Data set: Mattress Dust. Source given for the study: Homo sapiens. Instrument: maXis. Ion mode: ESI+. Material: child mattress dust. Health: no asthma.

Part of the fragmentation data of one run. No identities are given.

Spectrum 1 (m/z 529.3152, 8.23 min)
144.076 (rel. int. 4)
529.315 (rel. int. 100)

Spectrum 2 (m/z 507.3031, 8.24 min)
104.106 (rel. int. 6)
247.205 (rel. int. 7)
260.108 (rel. int. 5)
407.204 (rel. int. 5)
424.140 (rel. int. 5)
504.358 (rel. int. 8)
505.353 (rel. int. 6)
507.303 (rel. int. 100)

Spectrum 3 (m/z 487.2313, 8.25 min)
142.939 (rel. int. 11)
365.141 (rel. int. 6)
367.280 (rel. int. 7)
383.153 (rel. int. 7)
401.166 (rel. int. 6)
407.273 (rel. int. 5)
419.176 (rel. int. 14)
437.184 (rel. int. 10)
485.289 (rel. int. 17)
487.230 (rel. int. 100)

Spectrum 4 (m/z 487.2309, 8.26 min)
142.938 (rel. int. 10)
365.143 (rel. int. 6)
383.156 (rel. int. 7)
401.169 (rel. int. 5)
407.273 (rel. int. 4)
419.177 (rel. int. 15)
420.178 (rel. int. 5)
437.188 (rel. int. 10)
485.289 (rel. int. 31)
487.231 (rel. int. 100)

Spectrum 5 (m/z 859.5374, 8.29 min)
133.086 (rel. int. 4)
353.353 (rel. int. 3)
487.224 (rel. int. 4)
531.253 (rel. int. 11)
532.263 (rel. int. 4)
859.537 (rel. int. 100)

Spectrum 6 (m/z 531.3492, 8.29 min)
133.091 (rel. int. 4)
142.938 (rel. int. 5)
363.246 (rel. int. 4)
411.306 (rel. int. 17)
412.313 (rel. int. 8)
451.300 (rel. int. 7)
529.314 (rel. int. 20)
529.815 (rel. int. 10)
531.350 (rel. int. 100)

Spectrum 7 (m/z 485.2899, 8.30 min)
133.085 (rel. int. 30)
142.938 (rel. int. 30)
177.112 (rel. int. 26)
227.200 (rel. int. 26)
367.279 (rel. int. 27)
383.157 (rel. int. 42)
401.165 (rel. int. 35)
419.175 (rel. int. 100)
437.190 (rel. int. 44)
485.288 (rel. int. 97)

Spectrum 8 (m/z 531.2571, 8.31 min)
142.940 (rel. int. 6)
411.307 (rel. int. 10)
412.310 (rel. int. 3)
451.300 (rel. int. 4)
529.313 (rel. int. 11)
531.257 (rel. int. 100)

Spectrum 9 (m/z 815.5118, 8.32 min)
487.231 (rel. int. 3)
815.512 (rel. int. 100)

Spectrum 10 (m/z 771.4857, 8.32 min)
769.432 (rel. int. 3)
771.486 (rel. int. 100)

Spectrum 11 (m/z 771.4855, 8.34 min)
177.112 (rel. int. 1)
771.486 (rel. int. 100)

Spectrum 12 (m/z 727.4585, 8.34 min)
727.459 (rel. int. 100)

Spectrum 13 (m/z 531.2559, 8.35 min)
142.938 (rel. int. 5)
411.307 (rel. int. 13)
529.315 (rel. int. 12)
531.256 (rel. int. 100)

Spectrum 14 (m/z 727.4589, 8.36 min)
727.458 (rel. int. 100)

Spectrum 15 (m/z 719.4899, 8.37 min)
133.086 (rel. int. 3)
176.126 (rel. int. 2)
177.111 (rel. int. 2)
220.150 (rel. int. 2)
247.204 (rel. int. 3)
291.231 (rel. int. 3)
719.489 (rel. int. 100)

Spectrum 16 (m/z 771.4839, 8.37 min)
221.139 (rel. int. 4)
767.991 (rel. int. 5)
771.484 (rel. int. 100)

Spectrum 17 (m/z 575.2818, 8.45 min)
220.154 (rel. int. 4)
247.203 (rel. int. 3)
455.331 (rel. int. 10)
456.333 (rel. int. 2)
495.326 (rel. int. 4)
573.396 (rel. int. 3)
575.282 (rel. int. 100)

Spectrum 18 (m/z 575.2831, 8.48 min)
177.113 (rel. int. 5)
220.154 (rel. int. 3)
264.182 (rel. int. 3)
455.337 (rel. int. 12)
456.332 (rel. int. 3)
573.398 (rel. int. 3)
575.282 (rel. int. 100)

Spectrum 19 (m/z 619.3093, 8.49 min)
133.089 (rel. int. 1)
176.125 (rel. int. 1)
499.359 (rel. int. 7)
500.361 (rel. int. 1)
539.351 (rel. int. 2)
617.428 (rel. int. 2)
619.309 (rel. int. 100)

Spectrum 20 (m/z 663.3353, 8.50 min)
133.085 (rel. int. 1)
144.078 (rel. int. 1)
176.126 (rel. int. 1)
177.112 (rel. int. 1)
188.102 (rel. int. 1)
543.388 (rel. int. 4)
544.391 (rel. int. 2)
562.404 (rel. int. 1)
563.401 (rel. int. 1)
663.335 (rel. int. 100)

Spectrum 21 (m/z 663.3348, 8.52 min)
144.079 (rel. int. 1)
176.127 (rel. int. 1)
177.112 (rel. int. 2)
220.154 (rel. int. 1)
221.140 (rel. int. 1)
239.081 (rel. int. 1)
543.385 (rel. int. 6)
561.395 (rel. int. 1)
661.446 (rel. int. 1)
663.334 (rel. int. 100)

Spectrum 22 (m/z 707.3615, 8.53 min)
133.087 (rel. int. 2)
177.109 (rel. int. 1)
220.156 (rel. int. 2)
587.413 (rel. int. 3)
588.411 (rel. int. 1)
605.428 (rel. int. 2)
606.425 (rel. int. 1)
607.431 (rel. int. 1)
707.361 (rel. int. 100)

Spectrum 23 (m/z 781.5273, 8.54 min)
781.527 (rel. int. 100)

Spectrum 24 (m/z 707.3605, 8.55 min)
220.158 (rel. int. 1)
308.207 (rel. int. 1)
352.227 (rel. int. 2)
371.161 (rel. int. 1)
587.411 (rel. int. 3)
605.426 (rel. int. 1)
606.425 (rel. int. 2)
607.430 (rel. int. 2)
654.095 (rel. int. 1)
707.362 (rel. int. 100)

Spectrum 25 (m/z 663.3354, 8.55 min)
133.085 (rel. int. 6)
176.128 (rel. int. 4)
177.114 (rel. int. 4)
184.071 (rel. int. 4)
220.152 (rel. int. 4)
543.383 (rel. int. 5)
661.069 (rel. int. 3)
661.443 (rel. int. 3)
663.336 (rel. int. 100)

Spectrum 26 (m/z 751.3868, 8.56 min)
133.085 (rel. int. 2)
176.127 (rel. int. 1)
220.157 (rel. int. 1)
631.439 (rel. int. 2)
650.458 (rel. int. 2)
651.456 (rel. int. 3)
751.387 (rel. int. 100)

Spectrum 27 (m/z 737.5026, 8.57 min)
133.086 (rel. int. 1)
737.502 (rel. int. 100)

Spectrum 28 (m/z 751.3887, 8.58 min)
631.438 (rel. int. 3)
632.439 (rel. int. 2)
649.452 (rel. int. 2)
650.455 (rel. int. 3)
651.460 (rel. int. 4)
751.390 (rel. int. 100)

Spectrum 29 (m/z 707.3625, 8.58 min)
176.129 (rel. int. 3)
177.113 (rel. int. 5)
220.151 (rel. int. 3)
321.210 (rel. int. 5)
340.221 (rel. int. 3)
357.229 (rel. int. 6)
587.402 (rel. int. 4)
653.748 (rel. int. 3)
707.363 (rel. int. 100)

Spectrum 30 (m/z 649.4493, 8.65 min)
133.088 (rel. int. 5)
176.129 (rel. int. 4)
595.396 (rel. int. 4)
649.448 (rel. int. 100)

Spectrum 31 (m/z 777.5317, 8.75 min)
774.512 (rel. int. 2)
775.003 (rel. int. 3)
777.532 (rel. int. 100)

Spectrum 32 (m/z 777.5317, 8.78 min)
774.985 (rel. int. 5)
777.531 (rel. int. 100)

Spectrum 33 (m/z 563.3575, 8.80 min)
133.085 (rel. int. 5)
144.079 (rel. int. 8)
177.113 (rel. int. 6)
560.838 (rel. int. 7)
561.398 (rel. int. 48)
563.357 (rel. int. 100)

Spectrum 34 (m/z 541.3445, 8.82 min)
132.594 (rel. int. 5)
133.085 (rel. int. 6)
144.078 (rel. int. 6)
541.346 (rel. int. 100)

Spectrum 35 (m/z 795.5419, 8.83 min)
166.094 (rel. int. 5)
795.544 (rel. int. 100)

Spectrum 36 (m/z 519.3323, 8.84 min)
133.088 (rel. int. 4)
144.079 (rel. int. 6)
289.160 (rel. int. 4)
385.176 (rel. int. 4)
474.181 (rel. int. 9)
476.170 (rel. int. 5)
517.370 (rel. int. 26)
519.331 (rel. int. 100)

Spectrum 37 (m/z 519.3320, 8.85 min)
177.113 (rel. int. 6)
260.108 (rel. int. 6)
517.369 (rel. int. 33)
519.331 (rel. int. 100)

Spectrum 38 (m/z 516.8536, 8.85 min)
133.089 (rel. int. 100)
144.073 (rel. int. 70)
177.111 (rel. int. 70)
474.181 (rel. int. 78)

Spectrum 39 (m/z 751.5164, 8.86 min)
385.174 (rel. int. 6)
387.179 (rel. int. 3)
751.519 (rel. int. 100)

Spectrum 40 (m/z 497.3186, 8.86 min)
133.089 (rel. int. 4)
144.079 (rel. int. 4)
221.138 (rel. int. 4)
497.318 (rel. int. 100)

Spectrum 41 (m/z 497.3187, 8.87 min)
144.077 (rel. int. 7)
494.812 (rel. int. 7)
497.318 (rel. int. 100)

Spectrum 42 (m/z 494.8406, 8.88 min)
144.074 (rel. int. 100)
177.110 (rel. int. 90)

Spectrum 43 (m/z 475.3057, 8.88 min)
133.087 (rel. int. 5)
333.193 (rel. int. 4)
399.310 (rel. int. 7)
472.290 (rel. int. 5)
472.794 (rel. int. 4)
473.344 (rel. int. 24)
475.305 (rel. int. 100)

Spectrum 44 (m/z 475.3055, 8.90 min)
133.088 (rel. int. 4)
166.093 (rel. int. 4)
177.112 (rel. int. 6)
333.190 (rel. int. 6)
377.220 (rel. int. 4)
473.344 (rel. int. 18)
475.305 (rel. int. 100)

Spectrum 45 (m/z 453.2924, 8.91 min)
450.286 (rel. int. 8)
453.293 (rel. int. 100)

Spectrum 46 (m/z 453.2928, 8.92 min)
133.085 (rel. int. 7)
144.075 (rel. int. 6)
177.114 (rel. int. 6)
333.187 (rel. int. 8)
385.177 (rel. int. 7)
453.292 (rel. int. 100)

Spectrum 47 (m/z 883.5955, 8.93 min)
883.595 (rel. int. 100)

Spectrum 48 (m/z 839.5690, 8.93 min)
133.088 (rel. int. 2)
177.109 (rel. int. 2)
839.570 (rel. int. 100)

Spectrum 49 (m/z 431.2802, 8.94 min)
429.318 (rel. int. 13)
431.277 (rel. int. 100)

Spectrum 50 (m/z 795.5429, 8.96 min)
792.595 (rel. int. 1)
795.544 (rel. int. 100)

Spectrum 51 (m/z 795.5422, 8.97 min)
133.085 (rel. int. 1)
166.088 (rel. int. 1)
283.265 (rel. int. 1)
795.543 (rel. int. 100)

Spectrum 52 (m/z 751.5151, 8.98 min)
177.113 (rel. int. 1)
692.807 (rel. int. 1)
751.517 (rel. int. 100)

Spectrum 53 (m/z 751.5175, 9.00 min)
750.564 (rel. int. 1)
751.517 (rel. int. 100)

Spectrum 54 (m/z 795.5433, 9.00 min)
795.543 (rel. int. 100)

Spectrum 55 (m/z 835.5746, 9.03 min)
133.085 (rel. int. 2)
177.113 (rel. int. 3)
835.575 (rel. int. 100)

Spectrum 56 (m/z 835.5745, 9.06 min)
835.475 (rel. int. 2)
835.574 (rel. int. 100)
836.073 (rel. int. 2)

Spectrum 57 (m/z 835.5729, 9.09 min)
835.573 (rel. int. 100)

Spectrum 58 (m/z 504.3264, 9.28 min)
359.246 (rel. int. 6)
421.189 (rel. int. 5)
422.206 (rel. int. 5)
439.200 (rel. int. 5)
501.373 (rel. int. 5)
504.326 (rel. int. 100)

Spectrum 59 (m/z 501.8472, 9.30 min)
133.087 (rel. int. 100)
177.111 (rel. int. 96)
359.251 (rel. int. 69)
375.191 (rel. int. 72)
419.218 (rel. int. 44)
421.190 (rel. int. 86)
439.204 (rel. int. 75)

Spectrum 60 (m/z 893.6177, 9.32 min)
133.086 (rel. int. 6)
893.615 (rel. int. 100)
